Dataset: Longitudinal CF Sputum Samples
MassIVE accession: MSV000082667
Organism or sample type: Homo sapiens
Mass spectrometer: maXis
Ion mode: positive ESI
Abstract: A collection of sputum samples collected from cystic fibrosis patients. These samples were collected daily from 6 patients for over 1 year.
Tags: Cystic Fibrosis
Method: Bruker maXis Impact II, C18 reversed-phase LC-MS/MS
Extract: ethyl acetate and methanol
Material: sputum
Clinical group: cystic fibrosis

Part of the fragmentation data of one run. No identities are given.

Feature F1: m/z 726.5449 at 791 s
m/z 726.552;13 686.438;51 685.433;100 666.480;20 543.493;10 542.489;24 363.287;10 339.290;28 337.272;48 184.074;14

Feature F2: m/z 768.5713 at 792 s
m/z 710.511;5 709.508;14 628.535;4 627.533;9 341.303;5 184.073;100 164.008;5

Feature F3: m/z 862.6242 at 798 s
m/z 844.607;12 605.547;22 603.544;12 521.510;38 520.509;100 502.497;16 265.270;24 264.268;92 252.266;12 184.073;54

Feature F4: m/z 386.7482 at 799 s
m/z 356.226;6 274.011;14 265.988;6 256.002;22 240.084;5 237.994;8 236.237;11 223.076;6 184.073;100 104.107;9

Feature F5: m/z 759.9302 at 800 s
m/z 577.516;11 521.509;10 520.507;17 366.137;23 339.286;11 292.100;13 274.091;25 204.086;16 185.077;10 184.073;100

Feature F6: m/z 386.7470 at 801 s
m/z 356.725;20 274.011;19 264.267;22 257.002;14 256.000;55 237.999;15 236.238;21 214.940;13 184.073;100 93.068;12

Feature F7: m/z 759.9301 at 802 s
m/z 577.521;12 520.507;14 366.140;44 339.287;19 292.102;17 274.092;47 204.086;24 184.073;100 168.064;13 138.055;10

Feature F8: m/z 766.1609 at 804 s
m/z 766.161;69 764.106;12 628.539;29 627.534;100 605.544;15 579.528;13 578.512;18 577.520;18 264.268;11 184.073;44

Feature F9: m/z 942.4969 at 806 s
m/z 942.494;19 703.401;19 657.239;47 600.568;18 528.188;17 520.508;40 366.139;100 359.166;27 292.100;26 274.088;40

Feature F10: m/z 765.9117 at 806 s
m/z 762.599;13 628.544;27 627.529;100 605.543;14 579.532;23 577.520;24 204.088;13 184.074;18 129.101;13 120.082;15

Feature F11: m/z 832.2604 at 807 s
m/z 832.256;71 830.699;57 829.697;40 799.471;30 688.407;41 558.320;31 331.198;32 203.102;86 184.073;100 129.102;33

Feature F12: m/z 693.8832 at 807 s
m/z 693.876;100 692.172;11 690.888;14 669.365;11 665.346;14 466.278;27 420.065;12 366.136;18 264.265;13 184.074;15

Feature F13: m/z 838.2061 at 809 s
m/z 836.244;21 836.016;28 835.761;100 671.407;27 605.547;18 558.322;20 366.134;22 203.102;30 184.072;31 136.076;27

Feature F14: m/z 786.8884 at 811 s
m/z 784.580;6 606.552;19 605.547;100 604.542;16 603.534;36 520.504;13 420.056;12 366.137;7 339.285;7 184.073;43

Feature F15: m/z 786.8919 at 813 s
m/z 606.555;14 605.546;100 604.515;5 603.535;15 420.055;5 366.135;8 339.285;5 292.102;5 184.072;21 129.104;5

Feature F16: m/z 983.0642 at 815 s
m/z 944.001;8 923.024;17 922.010;100 901.662;8 860.676;9 842.423;12 805.711;9 691.086;9 481.789;8 422.114;8

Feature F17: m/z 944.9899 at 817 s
m/z 944.990;100 917.974;48 769.822;43 767.890;34 760.719;36 733.689;36 574.967;33 520.496;35 367.157;36 133.060;33

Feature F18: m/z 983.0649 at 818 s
m/z 942.121;9 923.020;24 922.010;100 918.695;8 772.975;8 485.543;8 420.933;8 357.142;8 293.111;9 227.171;12
